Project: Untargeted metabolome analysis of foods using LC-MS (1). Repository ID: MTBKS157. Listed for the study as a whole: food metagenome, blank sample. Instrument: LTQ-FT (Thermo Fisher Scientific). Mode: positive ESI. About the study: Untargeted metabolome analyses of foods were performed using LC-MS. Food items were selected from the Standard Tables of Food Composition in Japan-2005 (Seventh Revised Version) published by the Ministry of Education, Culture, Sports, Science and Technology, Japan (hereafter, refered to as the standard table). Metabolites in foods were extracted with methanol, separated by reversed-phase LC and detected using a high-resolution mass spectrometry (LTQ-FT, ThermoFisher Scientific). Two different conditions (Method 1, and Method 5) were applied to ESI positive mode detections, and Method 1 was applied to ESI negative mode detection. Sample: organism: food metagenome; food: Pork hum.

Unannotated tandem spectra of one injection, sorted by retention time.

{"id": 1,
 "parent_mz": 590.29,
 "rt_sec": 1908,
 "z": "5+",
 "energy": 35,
 "masses": [552.93, 557.22, 722.40, 736.64, 743.15, 1892.64, 1926.26, 1927.99, 1933.54, 1981.47, 1987.66, 1988.39, 1989.05, 1999.26],
 "heights": [10, 13, 7, 10, 8, 10, 11, 8, 10, 21, 27, 12, 8, 100]}

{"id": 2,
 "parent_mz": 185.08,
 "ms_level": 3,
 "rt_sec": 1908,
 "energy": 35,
 "masses": [71.83, 85.94, 114.05, 156.30],
 "heights": [12, 100, 5, 8]}

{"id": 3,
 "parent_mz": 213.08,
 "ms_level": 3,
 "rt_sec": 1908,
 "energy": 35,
 "masses": [185.09],
 "heights": [100]}

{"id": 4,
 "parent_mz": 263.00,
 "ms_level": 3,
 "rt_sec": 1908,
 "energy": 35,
 "masses": [221.07, 245.10, 246.05],
 "heights": [37, 37, 100]}

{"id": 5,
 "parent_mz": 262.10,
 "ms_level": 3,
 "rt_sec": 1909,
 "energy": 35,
 "masses": [234.05, 245.16],
 "heights": [33, 100]}

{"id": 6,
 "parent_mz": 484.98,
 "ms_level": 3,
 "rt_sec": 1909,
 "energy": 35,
 "masses": [282.15, 283.29, 310.12, 329.38, 330.10, 397.20, 400.03, 440.40, 457.40, 476.09],
 "heights": [81, 12, 81, 44, 5, 19, 8, 4, 24, 100]}

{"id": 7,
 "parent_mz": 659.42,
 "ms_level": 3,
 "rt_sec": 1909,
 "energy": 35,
 "masses": [232.09, 364.59, 422.41, 439.35, 440.33, 457.34, 458.30, 550.37, 584.35, 641.31, 642.35],
 "heights": [5, 4, 7, 22, 16, 100, 8, 4, 6, 6, 12]}

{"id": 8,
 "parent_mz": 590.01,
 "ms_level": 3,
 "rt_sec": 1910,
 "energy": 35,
 "masses": [261.37, 326.11, 383.15, 398.34, 451.75, 508.34, 533.06, 533.89, 545.91, 552.08, 555.48, 573.14, 580.92, 581.85],
 "heights": [9, 13, 25, 31, 20, 18, 18, 9, 4, 6, 10, 40, 100, 9]}

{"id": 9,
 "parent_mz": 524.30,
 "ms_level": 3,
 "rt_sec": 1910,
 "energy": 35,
 "masses": [232.61, 300.27, 364.91, 394.63, 418.19, 450.60, 481.40, 493.11, 515.42],
 "heights": [9, 6, 9, 16, 21, 16, 21, 63, 100]}

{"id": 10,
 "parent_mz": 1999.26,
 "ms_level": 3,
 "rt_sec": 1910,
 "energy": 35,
 "masses": [1821.35, 1890.37, 1896.53, 1900.24, 1927.41, 1940.80, 1946.24, 1949.19, 1957.26, 1968.06, 1979.32, 1984.75, 1986.74, 1999.29],
 "heights": [10, 19, 13, 8, 49, 9, 62, 7, 13, 18, 38, 100, 15, 36]}

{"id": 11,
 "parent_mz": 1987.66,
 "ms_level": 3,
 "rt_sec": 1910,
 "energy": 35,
 "masses": [1769.28, 1795.22, 1863.28, 1938.93, 1939.87, 1941.60, 1945.15, 1950.90, 1957.53, 1961.99, 1977.73, 1981.73, 1983.46, 1987.66],
 "heights": [21, 37, 27, 36, 27, 25, 49, 54, 53, 22, 20, 43, 30, 100]}

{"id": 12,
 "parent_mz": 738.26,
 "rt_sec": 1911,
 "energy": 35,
 "masses": [460.20, 571.38, 589.22, 609.18, 696.74, 697.56, 702.41, 703.38, 704.38, 712.11, 720.23, 721.41, 728.67, 729.58],
 "heights": [11, 11, 100, 12, 11, 8, 8, 21, 15, 13, 38, 10, 20, 8]}

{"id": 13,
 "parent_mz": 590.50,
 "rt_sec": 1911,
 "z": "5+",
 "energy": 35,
 "masses": [552.99, 557.46, 574.60, 579.42, 633.92, 656.71, 657.59, 710.46, 722.36, 730.94, 736.90, 742.45, 743.06, 1956.10],
 "heights": [87, 88, 19, 54, 27, 18, 32, 19, 27, 27, 100, 34, 46, 23]}

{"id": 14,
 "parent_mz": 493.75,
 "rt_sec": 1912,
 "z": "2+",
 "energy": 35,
 "masses": [310.06, 328.06, 329.22, 415.13, 437.37, 456.34, 476.14, 484.97, 512.23, 572.24, 576.50, 658.11, 659.40, 660.43],
 "heights": [9, 25, 37, 20, 22, 12, 8, 100, 8, 29, 15, 22, 65, 18]}

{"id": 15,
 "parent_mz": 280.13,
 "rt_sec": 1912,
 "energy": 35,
 "masses": [234.16, 245.05, 262.06, 263.00],
 "heights": [4, 5, 54, 100]}

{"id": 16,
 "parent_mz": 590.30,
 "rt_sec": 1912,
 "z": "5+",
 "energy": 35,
 "masses": [548.25, 552.88, 557.50, 579.59, 634.10, 657.73, 710.53, 722.33, 736.45, 737.07, 742.49, 743.14, 765.84, 1943.59],
 "heights": [24, 84, 94, 28, 59, 22, 30, 39, 37, 100, 24, 43, 28, 37]}

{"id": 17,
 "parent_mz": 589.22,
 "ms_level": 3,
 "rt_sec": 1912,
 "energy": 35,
 "masses": [258.00, 296.02, 313.22, 330.95, 332.25, 349.28, 424.22, 442.13, 460.22, 553.28, 554.28, 570.80, 571.40, 572.37],
 "heights": [24, 10, 11, 12, 11, 9, 8, 13, 20, 25, 11, 8, 100, 16]}

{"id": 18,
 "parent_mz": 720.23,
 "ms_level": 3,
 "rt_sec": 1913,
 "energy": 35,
 "masses": [442.41, 543.36, 553.06, 571.35, 589.41, 591.43, 609.43, 685.01, 687.88, 702.61],
 "heights": [64, 13, 9, 100, 43, 62, 9, 15, 24, 45]}

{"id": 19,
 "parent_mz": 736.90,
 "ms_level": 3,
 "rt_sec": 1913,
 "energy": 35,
 "masses": [268.26, 292.30, 519.64, 679.75, 685.36, 686.04, 690.95, 717.76, 721.87, 724.98, 726.98],
 "heights": [8, 6, 8, 8, 100, 44, 39, 27, 35, 20, 14]}

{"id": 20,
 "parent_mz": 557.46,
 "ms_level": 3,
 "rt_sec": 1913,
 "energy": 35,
 "masses": [186.03, 256.19, 345.82, 397.40, 451.31, 514.85, 519.60, 522.98, 529.06, 534.51, 541.90, 544.83, 548.43, 549.62],
 "heights": [5, 8, 9, 7, 10, 36, 10, 6, 81, 63, 15, 47, 100, 10]}

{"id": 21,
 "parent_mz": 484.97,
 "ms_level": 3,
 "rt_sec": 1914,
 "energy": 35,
 "masses": [282.30, 310.13, 311.04, 329.34, 397.41, 428.38, 447.51, 457.44, 475.78, 476.49],
 "heights": [33, 60, 9, 8, 6, 8, 7, 20, 100, 30]}

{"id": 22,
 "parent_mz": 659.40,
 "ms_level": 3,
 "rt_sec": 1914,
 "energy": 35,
 "masses": [312.34, 329.24, 422.29, 439.28, 440.33, 457.43, 458.50, 642.23],
 "heights": [5, 6, 5, 14, 17, 100, 7, 4]}

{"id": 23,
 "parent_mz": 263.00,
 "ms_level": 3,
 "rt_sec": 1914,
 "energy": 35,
 "masses": [221.09, 245.14, 246.13],
 "heights": [41, 44, 100]}

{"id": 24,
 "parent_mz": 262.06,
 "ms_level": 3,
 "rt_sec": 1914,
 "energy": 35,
 "masses": [234.02, 245.14],
 "heights": [31, 100]}

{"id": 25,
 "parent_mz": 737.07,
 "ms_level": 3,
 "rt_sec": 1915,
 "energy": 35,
 "masses": [674.25, 679.17, 679.81, 683.60, 685.22, 689.44, 690.97, 692.96, 693.79, 698.71, 705.31, 713.88, 721.88, 724.99],
 "heights": [7, 25, 12, 8, 100, 14, 8, 8, 12, 7, 13, 6, 7, 24]}

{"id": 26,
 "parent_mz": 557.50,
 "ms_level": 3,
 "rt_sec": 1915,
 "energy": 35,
 "masses": [332.90, 440.66, 477.56, 510.17, 514.35, 515.12, 516.02, 524.16, 528.60, 534.59, 541.85, 544.58, 548.55, 549.42],
 "heights": [7, 5, 6, 12, 34, 11, 8, 8, 19, 13, 14, 18, 100, 6]}

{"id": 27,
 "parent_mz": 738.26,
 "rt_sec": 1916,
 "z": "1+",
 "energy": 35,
 "masses": [442.05, 460.19, 553.10, 571.24, 589.23, 591.16, 609.31, 683.71, 702.27, 703.34, 717.54, 720.24],
 "heights": [5, 11, 6, 12, 100, 4, 16, 4, 9, 9, 5, 36]}

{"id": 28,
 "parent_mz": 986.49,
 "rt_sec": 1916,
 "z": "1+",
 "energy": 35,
 "masses": [422.38, 423.34, 439.42, 440.34, 457.36, 772.51, 873.67, 911.46, 942.61, 944.53, 968.58],
 "heights": [5, 4, 22, 12, 100, 4, 5, 19, 14, 4, 61]}

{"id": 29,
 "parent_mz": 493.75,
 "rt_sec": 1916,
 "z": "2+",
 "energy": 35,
 "masses": [310.16, 328.03, 329.19, 415.25, 437.33, 456.34, 457.44, 475.85, 484.86, 571.87, 572.52, 576.26, 658.07, 659.42],
 "heights": [16, 24, 45, 21, 14, 12, 10, 12, 100, 15, 24, 17, 26, 82]}

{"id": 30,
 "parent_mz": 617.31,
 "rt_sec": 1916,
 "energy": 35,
 "masses": [260.14, 339.87, 358.15, 425.01, 443.15, 453.11, 471.13, 501.50, 526.38, 585.34, 599.32, 604.34, 605.30, 607.88],
 "heights": [20, 8, 14, 24, 8, 67, 100, 6, 6, 10, 35, 7, 7, 9]}

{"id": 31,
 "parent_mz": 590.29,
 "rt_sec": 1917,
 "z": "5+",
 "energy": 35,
 "masses": [548.43, 553.00, 557.24, 557.90, 574.50, 579.05, 633.95, 657.78, 736.81, 742.60, 743.32, 1977.76, 1990.25, 1992.90],
 "heights": [19, 61, 28, 22, 18, 26, 24, 21, 100, 31, 18, 23, 33, 19]}

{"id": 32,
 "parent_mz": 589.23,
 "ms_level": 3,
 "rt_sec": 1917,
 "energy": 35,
 "masses": [258.18, 296.14, 313.36, 314.07, 331.08, 373.22, 424.21, 442.25, 443.16, 460.14, 553.17, 554.36, 571.24, 572.31],
 "heights": [13, 7, 12, 7, 10, 11, 10, 26, 7, 34, 31, 11, 100, 13]}

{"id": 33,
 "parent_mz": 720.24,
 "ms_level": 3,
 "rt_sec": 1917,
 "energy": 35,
 "masses": [424.39, 442.28, 501.11, 571.33, 589.30, 702.23, 703.42],
 "heights": [5, 14, 15, 100, 13, 48, 13]}

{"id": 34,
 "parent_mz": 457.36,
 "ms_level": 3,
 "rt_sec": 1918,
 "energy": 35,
 "masses": [232.21, 348.40, 364.33, 422.39, 439.34, 440.43],
 "heights": [19, 4, 15, 11, 100, 27]}

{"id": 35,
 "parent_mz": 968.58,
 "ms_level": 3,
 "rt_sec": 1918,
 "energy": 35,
 "masses": [364.24, 422.10, 439.38, 440.48, 457.35, 509.26, 642.57, 815.17, 855.50, 865.46, 893.35, 926.53, 940.60, 950.42],
 "heights": [14, 9, 38, 46, 100, 12, 11, 22, 12, 31, 39, 25, 10, 50]}

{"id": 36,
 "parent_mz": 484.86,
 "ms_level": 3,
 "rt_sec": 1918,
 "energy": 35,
 "masses": [282.27, 283.16, 310.20, 329.34, 390.75, 397.09, 428.23, 429.14, 447.10, 457.37, 475.98],
 "heights": [62, 17, 81, 33, 8, 20, 26, 10, 6, 17, 100]}

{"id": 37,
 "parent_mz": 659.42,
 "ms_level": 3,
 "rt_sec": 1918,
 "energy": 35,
 "masses": [232.07, 312.26, 422.33, 439.31, 440.34, 457.39, 642.45],
 "heights": [5, 7, 5, 19, 10, 100, 7]}

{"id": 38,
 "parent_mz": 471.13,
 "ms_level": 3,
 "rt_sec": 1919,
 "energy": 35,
 "masses": [185.05, 231.23, 258.98, 312.03, 340.07, 342.52, 358.07, 368.84, 425.16, 426.19, 443.38, 453.21],
 "heights": [9, 8, 10, 6, 51, 11, 100, 5, 77, 5, 47, 100]}

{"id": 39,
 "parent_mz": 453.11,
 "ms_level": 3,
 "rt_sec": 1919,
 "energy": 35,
 "masses": [340.16, 425.13],
 "heights": [41, 100]}

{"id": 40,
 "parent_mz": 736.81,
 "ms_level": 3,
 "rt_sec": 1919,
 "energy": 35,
 "masses": [453.30, 501.47, 637.33, 638.57, 646.32, 679.66, 682.59, 685.29, 691.12, 691.91, 710.37, 716.62, 721.90, 725.02],
 "heights": [22, 26, 17, 16, 20, 72, 12, 100, 49, 20, 19, 40, 25, 39]}

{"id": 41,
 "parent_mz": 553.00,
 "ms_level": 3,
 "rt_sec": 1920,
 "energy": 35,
 "masses": [345.94, 354.85, 394.02, 434.15, 500.71, 505.91, 509.88, 514.22, 515.01, 522.49, 523.43, 524.72, 535.40, 541.91],
 "heights": [10, 15, 10, 18, 14, 20, 8, 100, 11, 42, 15, 11, 13, 12]}

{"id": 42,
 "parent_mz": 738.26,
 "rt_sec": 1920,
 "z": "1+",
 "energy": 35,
 "masses": [442.22, 460.05, 553.39, 571.26, 589.22, 609.32, 702.16, 720.22],
 "heights": [7, 10, 4, 11, 100, 15, 9, 33]}

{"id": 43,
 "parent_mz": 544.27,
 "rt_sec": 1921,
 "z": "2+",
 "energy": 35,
 "masses": [328.11, 329.25, 415.24, 457.44, 498.28, 526.35, 535.34, 572.37, 613.22, 631.11, 672.37, 673.47, 759.13, 760.44],
 "heights": [19, 38, 16, 13, 12, 100, 27, 17, 11, 19, 11, 17, 29, 43]}

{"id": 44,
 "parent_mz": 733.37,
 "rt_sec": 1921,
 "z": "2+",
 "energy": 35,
 "masses": [339.04, 365.20, 367.15, 464.28, 481.34, 493.44, 690.22, 714.79, 759.47, 865.82, 985.52, 986.58, 1099.60, 1100.68],
 "heights": [7, 10, 6, 10, 6, 5, 7, 6, 9, 6, 100, 33, 51, 22]}

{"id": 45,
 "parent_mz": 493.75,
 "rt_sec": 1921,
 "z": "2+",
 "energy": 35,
 "masses": [310.18, 327.98, 329.31, 415.23, 437.23, 456.32, 484.89, 512.07, 568.97, 571.74, 572.40, 576.31, 658.13, 659.47],
 "heights": [13, 32, 52, 26, 21, 15, 97, 13, 11, 29, 55, 83, 25, 100]}

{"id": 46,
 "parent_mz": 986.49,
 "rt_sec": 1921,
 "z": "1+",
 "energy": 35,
 "masses": [312.24, 329.31, 364.29, 422.34, 439.26, 440.31, 457.30, 855.60, 911.50, 929.48, 942.56, 958.71, 968.52, 969.43],
 "heights": [8, 5, 5, 6, 15, 19, 100, 6, 21, 8, 23, 5, 70, 11]}

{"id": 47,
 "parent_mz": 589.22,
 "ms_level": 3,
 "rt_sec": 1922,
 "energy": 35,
 "masses": [258.09, 313.12, 314.01, 331.36, 356.06, 424.16, 425.36, 442.16, 443.18, 460.22, 553.24, 554.36, 571.23, 572.29],
 "heights": [10, 8, 16, 10, 10, 14, 7, 24, 12, 26, 28, 13, 100, 7]}

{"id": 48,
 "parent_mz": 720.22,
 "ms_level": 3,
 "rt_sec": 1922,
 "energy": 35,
 "masses": [296.31, 354.34, 355.38, 373.36, 394.19, 407.34, 442.06, 553.28, 571.24, 643.21, 702.31, 703.51],
 "heights": [12, 9, 18, 10, 12, 11, 26, 5, 100, 9, 52, 19]}

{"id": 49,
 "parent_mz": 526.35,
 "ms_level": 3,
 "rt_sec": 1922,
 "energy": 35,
 "masses": [196.98, 215.27, 282.18, 300.08, 310.04, 327.59, 328.20, 329.31, 362.51, 419.48, 495.46, 508.46, 511.75, 517.36],
 "heights": [14, 12, 27, 8, 73, 7, 65, 13, 9, 28, 16, 8, 16, 100]}

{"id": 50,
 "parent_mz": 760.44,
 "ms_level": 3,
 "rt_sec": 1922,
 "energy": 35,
 "masses": [312.37, 329.24, 382.19, 422.15, 423.26, 439.30, 440.15, 457.46, 681.67, 703.31, 716.66, 725.64, 742.44, 743.39],
 "heights": [14, 16, 6, 7, 10, 41, 10, 100, 9, 10, 8, 10, 25, 22]}

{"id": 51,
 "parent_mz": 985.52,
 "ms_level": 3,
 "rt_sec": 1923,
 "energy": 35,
 "masses": [416.36, 483.67, 533.13, 654.67, 714.35, 741.60, 759.61, 907.58, 925.46, 949.57, 950.66, 955.53, 967.68, 968.81],
 "heights": [8, 8, 8, 12, 15, 12, 100, 8, 14, 17, 12, 34, 51, 19]}

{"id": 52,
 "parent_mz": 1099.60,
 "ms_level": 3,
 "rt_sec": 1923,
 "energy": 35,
 "masses": [759.62, 888.67, 1064.57, 1069.69, 1081.85, 1082.56],
 "heights": [21, 5, 6, 8, 50, 100]}

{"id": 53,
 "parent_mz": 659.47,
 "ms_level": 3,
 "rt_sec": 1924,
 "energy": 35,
 "masses": [439.59, 440.43, 457.35, 629.43, 642.44],
 "heights": [6, 17, 100, 4, 7]}

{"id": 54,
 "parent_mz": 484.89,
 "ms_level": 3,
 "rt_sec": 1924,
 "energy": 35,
 "masses": [282.22, 310.04, 329.20, 377.64, 397.25, 428.58, 447.27, 457.35, 463.10, 466.87, 475.91],
 "heights": [100, 83, 28, 8, 13, 10, 17, 40, 9, 11, 53]}

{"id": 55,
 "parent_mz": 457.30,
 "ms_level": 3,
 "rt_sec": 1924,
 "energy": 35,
 "masses": [232.23, 364.24, 365.43, 382.29, 422.18, 423.18, 439.30, 440.36],
 "heights": [21, 13, 9, 8, 16, 4, 100, 57]}

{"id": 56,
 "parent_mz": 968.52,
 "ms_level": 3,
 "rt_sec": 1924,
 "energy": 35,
 "masses": [286.10, 341.86, 381.53, 422.78, 457.41, 554.50, 736.57, 793.75, 838.55, 893.86, 912.06, 925.73, 938.58, 950.64],
 "heights": [30, 8, 71, 58, 97, 35, 6, 19, 61, 18, 15, 48, 45, 100]}

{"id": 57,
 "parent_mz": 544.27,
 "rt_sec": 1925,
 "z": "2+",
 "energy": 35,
 "masses": [328.08, 329.19, 415.20, 457.42, 498.32, 526.38, 535.30, 572.39, 613.12, 631.22, 673.40, 724.57, 759.17, 760.52],
 "heights": [17, 51, 17, 16, 16, 100, 29, 19, 11, 18, 19, 13, 37, 62]}

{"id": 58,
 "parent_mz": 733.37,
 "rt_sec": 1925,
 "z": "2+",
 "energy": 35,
 "masses": [339.28, 365.10, 367.18, 464.20, 481.35, 493.40, 716.53, 759.28, 952.29, 985.52, 986.57, 1099.59, 1100.62, 1194.63],
 "heights": [8, 8, 7, 14, 8, 11, 7, 9, 9, 100, 26, 68, 20, 8]}

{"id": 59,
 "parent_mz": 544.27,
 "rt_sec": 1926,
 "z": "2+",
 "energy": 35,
 "masses": [327.98, 329.32, 415.14, 498.18, 506.93, 526.26, 526.95, 535.48, 572.38, 631.17, 673.46, 759.28, 760.45, 761.50],
 "heights": [21, 71, 23, 25, 21, 100, 63, 66, 22, 24, 24, 37, 72, 23]}

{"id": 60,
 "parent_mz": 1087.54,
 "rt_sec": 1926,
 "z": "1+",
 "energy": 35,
 "masses": [439.34, 440.31, 457.40, 612.62, 743.52, 760.37, 1012.58, 1030.61, 1043.64, 1045.43, 1057.77, 1069.58, 1070.43],
 "heights": [11, 15, 100, 5, 6, 5, 15, 5, 36, 9, 7, 73, 5]}

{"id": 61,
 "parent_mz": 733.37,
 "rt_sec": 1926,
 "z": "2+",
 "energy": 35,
 "masses": [339.34, 530.76, 599.92, 724.56, 759.50, 760.34, 792.68, 839.59, 967.84, 985.84, 986.63, 987.92, 1099.77, 1100.63],
 "heights": [17, 12, 14, 17, 18, 11, 21, 30, 17, 25, 29, 15, 100, 20]}

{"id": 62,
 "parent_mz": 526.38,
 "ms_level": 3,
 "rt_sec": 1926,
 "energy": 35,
 "masses": [187.30, 196.84, 215.05, 282.01, 300.16, 310.14, 328.18, 419.40, 457.42, 460.20, 470.14, 508.53, 517.39],
 "heights": [8, 12, 10, 36, 35, 68, 69, 47, 18, 11, 25, 22, 100]}

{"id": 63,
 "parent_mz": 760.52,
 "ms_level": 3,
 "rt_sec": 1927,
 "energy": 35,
 "masses": [312.24, 439.31, 440.28, 457.45, 572.45, 657.66, 685.54, 716.39, 718.59, 725.33, 742.47, 743.54],
 "heights": [5, 21, 15, 100, 7, 4, 9, 7, 7, 5, 8, 32]}

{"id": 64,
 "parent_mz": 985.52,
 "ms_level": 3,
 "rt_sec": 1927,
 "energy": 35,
 "masses": [452.00, 552.32, 678.81, 696.39, 714.53, 741.59, 759.54, 763.67, 854.61, 907.68, 925.71, 955.54, 967.55, 968.53],
 "heights": [7, 5, 6, 7, 7, 13, 100, 6, 7, 14, 8, 13, 31, 30]}

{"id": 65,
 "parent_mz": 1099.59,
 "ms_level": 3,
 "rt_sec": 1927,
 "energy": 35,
 "masses": [690.26, 741.49, 759.44, 888.55, 968.77, 1081.61, 1082.63],
 "heights": [5, 7, 6, 5, 7, 62, 100]}

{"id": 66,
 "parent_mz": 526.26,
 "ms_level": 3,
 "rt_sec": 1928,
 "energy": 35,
 "masses": [197.07, 215.08, 282.20, 283.37, 300.14, 310.13, 328.09, 381.33, 410.30, 419.21, 470.11, 498.38, 509.12, 517.35],
 "heights": [29, 14, 59, 10, 15, 100, 73, 5, 5, 9, 43, 8, 12, 53]}

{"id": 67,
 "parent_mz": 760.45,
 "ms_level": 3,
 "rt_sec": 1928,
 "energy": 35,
 "masses": [305.37, 422.38, 432.21, 439.24, 439.99, 440.80, 457.39, 498.84, 655.41, 656.62, 712.73, 726.43, 742.55, 743.59],
 "heights": [13, 42, 13, 38, 32, 34, 100, 12, 14, 22, 11, 12, 14, 29]}

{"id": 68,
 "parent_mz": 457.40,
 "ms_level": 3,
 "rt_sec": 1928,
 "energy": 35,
 "masses": [232.27, 364.26, 365.25, 405.10, 439.29, 440.41],
 "heights": [23, 15, 14, 6, 100, 60]}

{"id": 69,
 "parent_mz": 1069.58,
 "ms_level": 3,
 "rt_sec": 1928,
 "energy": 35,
 "masses": [440.23, 553.44, 606.29, 741.57, 894.41, 945.47, 994.65, 1012.37, 1025.84, 1027.23],
 "heights": [50, 22, 91, 49, 25, 100, 42, 17, 44, 63]}

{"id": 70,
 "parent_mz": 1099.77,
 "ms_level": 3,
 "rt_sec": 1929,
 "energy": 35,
 "masses": [759.53, 828.78, 1063.62, 1064.58, 1081.81, 1082.65, 1083.54],
 "heights": [11, 6, 4, 6, 40, 100, 21]}

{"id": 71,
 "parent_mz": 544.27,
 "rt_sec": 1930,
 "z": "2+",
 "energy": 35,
 "masses": [310.14, 328.06, 329.26, 415.22, 457.33, 498.14, 506.82, 526.34, 535.37, 572.41, 631.10, 673.38, 759.20, 760.47],
 "heights": [11, 18, 42, 17, 13, 16, 15, 100, 26, 21, 19, 16, 27, 52]}

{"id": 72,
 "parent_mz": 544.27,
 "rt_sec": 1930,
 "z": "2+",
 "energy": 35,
 "masses": [328.02, 329.23, 415.31, 457.34, 498.26, 506.79, 526.56, 535.49, 572.39, 631.20, 673.52, 759.15, 760.38, 761.50],
 "heights": [16, 51, 12, 12, 16, 9, 100, 39, 11, 16, 16, 29, 45, 13]}

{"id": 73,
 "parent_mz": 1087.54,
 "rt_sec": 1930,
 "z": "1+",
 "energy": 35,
 "masses": [364.28, 422.31, 439.27, 440.40, 457.36, 743.44, 760.57, 974.54, 987.58, 1012.41, 1025.61, 1043.59, 1045.46, 1069.51],
 "heights": [6, 5, 25, 18, 85, 10, 9, 6, 5, 14, 13, 54, 7, 100]}

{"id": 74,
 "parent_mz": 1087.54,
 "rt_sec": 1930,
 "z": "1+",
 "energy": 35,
 "masses": [422.38, 439.36, 440.41, 457.37, 458.44, 743.40, 873.51, 1012.62, 1013.51, 1043.59, 1044.59, 1057.84, 1069.62, 1070.67],
 "heights": [12, 25, 29, 100, 30, 10, 10, 20, 11, 43, 52, 14, 69, 63]}

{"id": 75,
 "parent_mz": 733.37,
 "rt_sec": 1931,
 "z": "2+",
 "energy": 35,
 "masses": [624.17, 683.30, 693.40, 710.55, 716.56, 724.73, 758.94, 823.77, 952.43, 953.41, 985.57, 986.53, 1099.72, 1100.65],
 "heights": [17, 14, 23, 14, 33, 13, 12, 13, 22, 16, 100, 31, 92, 17]}

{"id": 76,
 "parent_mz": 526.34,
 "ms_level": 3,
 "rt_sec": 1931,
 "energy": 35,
 "masses": [215.21, 281.27, 282.05, 310.14, 328.20, 362.70, 397.79, 419.40, 441.82, 457.39, 469.81, 482.35, 508.64, 517.37],
 "heights": [12, 8, 22, 71, 77, 14, 10, 6, 8, 7, 31, 9, 19, 100]}

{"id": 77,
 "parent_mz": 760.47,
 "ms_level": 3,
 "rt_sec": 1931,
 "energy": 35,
 "masses": [365.19, 422.44, 439.41, 440.23, 457.44, 572.56, 634.50, 685.46, 712.46, 716.59, 742.54, 743.55, 744.68],
 "heights": [4, 10, 36, 12, 100, 5, 5, 25, 5, 6, 18, 21, 6]}

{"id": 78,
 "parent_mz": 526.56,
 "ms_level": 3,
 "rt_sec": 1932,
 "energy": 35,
 "masses": [282.12, 299.96, 310.06, 328.07, 329.17, 419.33, 426.49, 457.39, 469.87, 470.47, 495.28, 508.62, 517.44, 518.50],
 "heights": [12, 39, 100, 55, 27, 36, 8, 18, 14, 24, 10, 57, 41, 15]}

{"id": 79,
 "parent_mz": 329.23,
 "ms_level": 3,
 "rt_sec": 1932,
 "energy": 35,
 "masses": [194.00, 212.77, 215.17, 235.21, 252.08, 254.21, 294.16, 311.21, 312.15],
 "heights": [6, 7, 9, 8, 6, 100, 9, 17, 31]}

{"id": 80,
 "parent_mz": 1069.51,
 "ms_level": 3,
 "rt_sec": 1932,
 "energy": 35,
 "masses": [308.20, 379.24, 381.42, 440.71, 457.22, 655.42, 723.39, 873.90, 939.68, 956.72, 1012.71, 1023.91, 1025.38, 1051.47],
 "heights": [9, 7, 30, 9, 50, 52, 17, 21, 52, 68, 28, 93, 100, 81]}

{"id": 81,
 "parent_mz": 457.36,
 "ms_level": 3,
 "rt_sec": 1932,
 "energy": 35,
 "masses": [232.23, 364.25, 370.49, 422.33, 439.29, 440.42],
 "heights": [20, 9, 11, 19, 70, 100]}

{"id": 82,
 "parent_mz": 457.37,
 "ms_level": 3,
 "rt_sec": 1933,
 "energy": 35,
 "masses": [232.10, 364.50, 421.62, 422.35, 439.27, 440.45, 441.57],
 "heights": [17, 5, 5, 14, 100, 48, 13]}

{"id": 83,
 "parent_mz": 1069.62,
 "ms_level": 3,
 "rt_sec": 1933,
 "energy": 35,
 "masses": [360.99, 439.16, 457.28, 742.59, 807.31, 966.87, 1025.30, 1027.46, 1053.05],
 "heights": [6, 13, 100, 7, 9, 11, 12, 15, 25]}

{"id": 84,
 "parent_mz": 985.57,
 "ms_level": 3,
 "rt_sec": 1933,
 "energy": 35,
 "masses": [679.00, 697.57, 759.48, 823.48, 872.92, 888.55, 955.49, 967.52],
 "heights": [15, 11, 100, 7, 30, 34, 17, 25]}

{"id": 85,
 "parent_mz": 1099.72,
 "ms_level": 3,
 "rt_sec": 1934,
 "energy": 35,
 "masses": [324.55, 509.62, 748.74, 757.51, 810.59, 985.23, 1011.50, 1051.57, 1069.50, 1081.66, 1082.71],
 "heights": [5, 4, 8, 7, 9, 6, 21, 8, 11, 31, 100]}

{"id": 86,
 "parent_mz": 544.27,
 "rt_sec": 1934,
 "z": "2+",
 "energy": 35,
 "masses": [328.01, 329.25, 415.22, 457.35, 498.22, 506.91, 526.54, 535.50, 572.40, 631.17, 673.48, 759.17, 760.40, 761.56],
 "heights": [17, 43, 16, 11, 18, 16, 100, 39, 14, 19, 16, 24, 61, 15]}

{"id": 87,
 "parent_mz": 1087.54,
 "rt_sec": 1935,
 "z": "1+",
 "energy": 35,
 "masses": [329.17, 439.32, 440.41, 457.38, 743.47, 984.63, 1012.59, 1025.47, 1030.47, 1039.61, 1043.57, 1045.52, 1069.66, 1070.55],
 "heights": [4, 9, 10, 100, 14, 6, 21, 12, 8, 4, 45, 9, 63, 6]}

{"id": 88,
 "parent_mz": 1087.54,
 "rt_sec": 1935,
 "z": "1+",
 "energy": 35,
 "masses": [422.27, 439.40, 440.43, 457.41, 458.39, 612.83, 743.45, 939.69, 1012.63, 1030.55, 1043.61, 1044.67, 1069.60, 1070.63],
 "heights": [6, 11, 21, 100, 15, 5, 6, 6, 19, 8, 31, 20, 50, 37]}

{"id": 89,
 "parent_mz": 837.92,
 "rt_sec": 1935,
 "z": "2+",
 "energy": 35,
 "masses": [373.16, 472.30, 602.53, 677.73, 728.13, 769.58, 778.52, 786.34, 807.20, 820.03, 1048.28, 1185.60, 1203.66, 1204.64],
 "heights": [21, 23, 30, 35, 36, 45, 20, 20, 21, 55, 43, 25, 100, 43]}

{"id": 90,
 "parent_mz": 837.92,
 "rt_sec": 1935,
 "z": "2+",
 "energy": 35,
 "masses": [373.05, 602.47, 706.36, 728.59, 769.79, 770.49, 778.38, 820.17, 829.04, 1185.50, 1203.57, 1204.69, 1216.61, 1217.67],
 "heights": [17, 22, 22, 22, 41, 13, 26, 73, 16, 39, 100, 29, 21, 25]}

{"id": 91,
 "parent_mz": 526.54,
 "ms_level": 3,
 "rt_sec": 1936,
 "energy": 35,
 "masses": [197.01, 215.00, 282.06, 299.99, 310.03, 311.15, 327.98, 419.32, 457.32, 470.01, 483.79, 505.37, 517.29, 517.94],
 "heights": [16, 18, 51, 16, 99, 33, 99, 63, 15, 30, 13, 18, 100, 22]}
